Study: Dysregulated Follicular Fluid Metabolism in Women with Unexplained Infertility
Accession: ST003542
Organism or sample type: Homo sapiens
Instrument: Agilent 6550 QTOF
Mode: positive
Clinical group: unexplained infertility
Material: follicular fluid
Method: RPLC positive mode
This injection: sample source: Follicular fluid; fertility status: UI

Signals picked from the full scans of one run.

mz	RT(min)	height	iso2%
330.252	8.17	3.7e3	-
431.215	8.17	3.3e3	-
250.216	8.17	3.0e3	-
267.229	8.17	2.9e3	-
425.270	8.17	2.6e3	-
249.219	8.17	2.4e3	-
327.249	8.17	2.4e3	-
356.218	8.17	2.4e3	-
365.267	8.17	2.3e3	-
237.111	8.17	2.3e3	-
342.298	8.23	1.3e4	-
335.217	8.23	5.4e3	-
259.204	8.23	5.2e3	-
474.318	8.23	4.8e3	-
412.338	8.23	4.8e3	-
340.190	8.23	4.7e3	-
409.272	8.23	4.6e3	-
449.289	8.23	4.1e3	-
452.277	8.23	3.0e3	-
127.111	8.23	2.9e3	-
214.215	8.23	2.5e3	-
329.170	8.23	2.4e3	-
411.287	8.28	1.5e4	-
427.283	8.28	1.4e4	-
492.305	8.28	7.3e3	-
472.345	8.28	6.4e3	-
157.100	8.28	6.2e3	-
484.379	8.28	6.0e3	-
375.251	8.28	5.6e3	-
374.321	8.28	3.7e3	-
457.362	8.28	3.6e3	-
353.263	8.28	3.5e3	-
451.287	8.28	2.7e3	-
506.265	8.28	2.4e3	-
363.218	8.28	2.4e3	-
434.270	8.28	2.4e3	-
251.235	8.28	2.3e3	-
504.377	8.28	2.3e3	-
231.209	8.28	2.0e3	-
474.354	8.33	1.5e4	-
